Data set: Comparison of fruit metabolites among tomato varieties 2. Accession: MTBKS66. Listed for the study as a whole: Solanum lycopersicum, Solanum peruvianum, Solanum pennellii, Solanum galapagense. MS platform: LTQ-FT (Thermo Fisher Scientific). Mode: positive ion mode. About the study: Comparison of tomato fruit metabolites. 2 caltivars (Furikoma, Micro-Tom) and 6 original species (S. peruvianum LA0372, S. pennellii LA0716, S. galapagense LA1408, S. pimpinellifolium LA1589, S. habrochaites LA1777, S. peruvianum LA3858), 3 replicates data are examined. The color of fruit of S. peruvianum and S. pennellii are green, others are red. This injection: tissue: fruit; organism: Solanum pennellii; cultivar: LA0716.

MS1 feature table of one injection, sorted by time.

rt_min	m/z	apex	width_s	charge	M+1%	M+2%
23.32	477.139	1.7e5	9	1	22	-
23.32	477.133	2.8e4	7	-	-	-
23.32	239.212	1.7e4	55	-	-	-
23.32	198.185	1.4e4	20	-	-	-
23.35	142.098	6.6e4	23	-	-	-
23.35	377.042	6.3e4	13	-	-	-
23.35	1211.608	2.4e4	18	-	-	-
23.35	755.460	1.4e4	14	-	-	-
23.35	308.001	1.4e4	20	-	-	-
23.38	309.998	1.4e4	55	-	-	-
23.38	417.249	1.2e4	13	-	-	-
23.41	303.144	1.1e5	7	1	16	-
23.41	740.460	3.1e4	11	-	-	-
23.44	658.329	1.7e5	9	1	27	-
23.44	521.166	1.5e5	14	1	24	-
23.44	338.182	1.0e5	8	1	15	-
23.44	978.479	3.3e4	7	-	-	-
23.44	929.433	3.3e4	10	1	45	-
23.44	641.303	3.3e4	7	-	-	-
23.44	521.158	2.5e4	10	-	-	-
23.44	658.316	2.4e4	7	-	-	-
23.44	970.993	1.6e4	10	-	-	-
23.44	663.285	1.6e4	9	-	-	-
23.49	549.234	1.9e4	12	-	-	-
23.52	479.119	8.6e4	8	-	-	-
23.52	457.208	7.6e4	8	-	-	-
23.52	376.034	5.9e4	67	-	-	-
23.52	479.213	2.8e4	8	-	-	-
23.52	497.224	1.8e4	5	-	-	-
23.52	457.201	1.2e4	8	-	-	-
23.54	142.098	6.9e4	15	-	-	-
23.54	853.314	1.6e4	17	-	-	-
23.57	377.042	5.7e4	17	-	-	-
23.57	249.206	2.9e4	15	-	-	-
23.57	399.238	1.7e4	17	-	-	-
23.57	671.255	1.2e4	7	-	-	-
23.60	507.150	5.6e4	8	-	-	-
23.60	517.134	4.0e4	8	-	-	-
23.60	381.036	2.0e4	22	-	-	-
23.63	343.102	2.4e4	9	-	-	-
